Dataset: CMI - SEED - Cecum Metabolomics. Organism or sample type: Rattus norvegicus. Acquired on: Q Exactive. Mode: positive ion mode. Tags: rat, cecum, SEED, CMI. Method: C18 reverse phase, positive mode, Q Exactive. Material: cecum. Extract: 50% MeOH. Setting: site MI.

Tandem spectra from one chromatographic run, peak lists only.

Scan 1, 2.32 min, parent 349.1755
MEDIUM (5–25 %)	56.9550 / 98.9093 / 121.1246 / 145.0989
STRONG (25–60 %)	231.1130
VERY STRONG (> 60 %)	349.1757

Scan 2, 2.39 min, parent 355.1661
WEAK (≤ 5 %)	224.0949 / 255.1396
MEDIUM (5–25 %)	55.0548 / 84.0807 / 101.0600 / 255.1134
VERY STRONG (> 60 %)	355.1656

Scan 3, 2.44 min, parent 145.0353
MEDIUM (5–25 %)	62.9295 / 84.9598 / 97.0077 / 103.9557
STRONG (25–60 %)	121.9662
VERY STRONG (> 60 %)	122.0192

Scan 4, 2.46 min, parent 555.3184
WEAK (≤ 5 %)	89.0265 / 116.8590 / 332.9480 / 342.8116 / 344.3499 / 459.3114 / 507.8695
MEDIUM (5–25 %)	155.1175 / 171.1488 / 537.3035
STRONG (25–60 %)	555.3187
VERY STRONG (> 60 %)	100.0757

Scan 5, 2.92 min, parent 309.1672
WEAK (≤ 5 %)	128.8811
VERY STRONG (> 60 %)	309.1674

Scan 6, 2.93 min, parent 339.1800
MEDIUM (5–25 %)	78.9869 / 180.1022 / 208.0964
VERY STRONG (> 60 %)	339.1763

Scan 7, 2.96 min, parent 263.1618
WEAK (≤ 5 %)	72.9642 / 84.0803 / 93.9146 / 168.8465
VERY STRONG (> 60 %)	263.1606

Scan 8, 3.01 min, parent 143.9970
WEAK (≤ 5 %)	120.9805
MEDIUM (5–25 %)	62.9295 / 78.9973 / 97.0078 / 102.0131 / 102.9703 / 103.0542 / 103.9556
STRONG (25–60 %)	121.9662
VERY STRONG (> 60 %)	84.9598 / 120.0235 / 122.0192

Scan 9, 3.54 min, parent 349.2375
MEDIUM (5–25 %)	81.0698 / 93.0697 / 95.0856 / 105.0698 / 107.0856 / 121.1011 / 131.0856 / 133.1011 / 145.1019 / 147.1165 / 157.1015 / 295.2070 / 313.2131
VERY STRONG (> 60 %)	349.2404

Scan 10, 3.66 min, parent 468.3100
WEAK (≤ 5 %)	71.9927
MEDIUM (5–25 %)	242.8791
STRONG (25–60 %)	468.3085
VERY STRONG (> 60 %)	110.0713 / 156.0767

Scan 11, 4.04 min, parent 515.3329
VERY STRONG (> 60 %)	62.9705 / 78.9855 / 110.0713 / 110.9481 / 300.9524 / 386.9658 / 471.2714

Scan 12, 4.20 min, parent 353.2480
WEAK (≤ 5 %)	107.0856 / 199.1476 / 307.2432
MEDIUM (5–25 %)	133.1012 / 145.1013 / 159.1168 / 171.1165 / 185.1317 / 197.1321 / 211.1480 / 317.2256 / 335.2369
STRONG (25–60 %)	157.1010
VERY STRONG (> 60 %)	353.2497

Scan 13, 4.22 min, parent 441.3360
STRONG (25–60 %)	95.0855 / 107.0856 / 109.1013 / 119.0854 / 121.1013 / 133.1012 / 145.1010 / 147.1168 / 159.1171 / 161.1326 / 173.1329 / 187.1485 / 423.3261
VERY STRONG (> 60 %)	441.3398

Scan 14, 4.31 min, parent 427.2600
STRONG (25–60 %)	81.0701 / 93.0702 / 95.0859 / 107.0859 / 121.1012 / 147.1174 / 159.1170 / 161.1336 / 173.1331 / 175.1480 / 356.2690 / 409.3138
VERY STRONG (> 60 %)	119.0860 / 355.2647

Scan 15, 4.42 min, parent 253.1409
WEAK (≤ 5 %)	52.0749 / 58.9654 / 149.0648
VERY STRONG (> 60 %)	253.1410

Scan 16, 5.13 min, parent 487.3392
MEDIUM (5–25 %)	187.1482 / 290.8744 / 409.1829
STRONG (25–60 %)	411.1988
VERY STRONG (> 60 %)	429.2080 / 447.2186

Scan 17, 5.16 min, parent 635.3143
WEAK (≤ 5 %)	148.8772 / 180.1026 / 254.0688 / 343.1406 / 350.1467 / 361.1427 / 385.1452 / 528.4353
MEDIUM (5–25 %)	224.0583 / 242.0717 / 331.1374 / 510.2293
STRONG (25–60 %)	367.1538
VERY STRONG (> 60 %)	349.1436

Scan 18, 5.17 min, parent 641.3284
WEAK (≤ 5 %)	262.2916 / 377.1690 / 427.8482 / 464.1638
MEDIUM (5–25 %)	315.1681 / 338.1536 / 349.1487
STRONG (25–60 %)	212.0656
VERY STRONG (> 60 %)	224.0658 / 337.1500

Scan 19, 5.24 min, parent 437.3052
STRONG (25–60 %)	95.0854 / 107.0852 / 119.0854 / 145.1012 / 159.1171 / 161.0961 / 191.1429 / 201.1633
VERY STRONG (> 60 %)	173.1323 / 185.1324 / 187.1478 / 199.1478 / 233.1539 / 437.3098

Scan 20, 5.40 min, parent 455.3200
WEAK (≤ 5 %)	95.0857 / 119.0857 / 133.1015 / 135.1167 / 147.1171 / 149.1328 / 159.1168 / 175.1488 / 455.3185
MEDIUM (5–25 %)	121.1012 / 177.1640 / 415.2752
VERY STRONG (> 60 %)	413.2663 / 414.2697

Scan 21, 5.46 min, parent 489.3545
WEAK (≤ 5 %)	50.9249 / 71.9576 / 94.1024 / 183.1907 / 304.3490 / 427.5214
VERY STRONG (> 60 %)	489.3572

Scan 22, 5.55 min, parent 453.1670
WEAK (≤ 5 %)	118.0786 / 230.8530 / 241.1427 / 346.7260
MEDIUM (5–25 %)	119.0856 / 237.9168 / 413.2652
VERY STRONG (> 60 %)	453.1674

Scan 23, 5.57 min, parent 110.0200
WEAK (≤ 5 %)	69.0451 / 72.9374
MEDIUM (5–25 %)	67.0545 / 77.9989 / 96.0094
VERY STRONG (> 60 %)	87.0041

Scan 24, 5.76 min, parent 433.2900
WEAK (≤ 5 %)	71.0184 / 128.1116 / 169.8718 / 403.2668 / 428.1153
MEDIUM (5–25 %)	414.2391 / 416.2853
STRONG (25–60 %)	357.2789
VERY STRONG (> 60 %)	415.2817

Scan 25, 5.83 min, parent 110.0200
WEAK (≤ 5 %)	69.0450 / 81.0701
MEDIUM (5–25 %)	67.0546 / 77.9990 / 96.0091
VERY STRONG (> 60 %)	87.0041

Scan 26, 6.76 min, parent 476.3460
MEDIUM (5–25 %)	102.1424 / 147.1579 / 206.9096 / 214.2559 / 243.0720 / 326.1412 / 434.9308
VERY STRONG (> 60 %)	476.3462

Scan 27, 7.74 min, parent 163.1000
WEAK (≤ 5 %)	71.9409 / 95.0852 / 100.0249 / 121.0760 / 122.0620 / 123.0794
MEDIUM (5–25 %)	72.9372 / 90.9479 / 105.0337 / 107.0852 / 122.0717 / 131.9744
STRONG (25–60 %)	113.9637
VERY STRONG (> 60 %)	163.0977

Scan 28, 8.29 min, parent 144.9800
WEAK (≤ 5 %)	144.9818
MEDIUM (5–25 %)	62.9294 / 103.9555
VERY STRONG (> 60 %)	121.9661

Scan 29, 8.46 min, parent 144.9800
WEAK (≤ 5 %)	144.9822
MEDIUM (5–25 %)	62.9294 / 103.9555
VERY STRONG (> 60 %)	121.9661

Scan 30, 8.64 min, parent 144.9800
WEAK (≤ 5 %)	144.9823
MEDIUM (5–25 %)	62.9295 / 103.9556
VERY STRONG (> 60 %)	121.9661
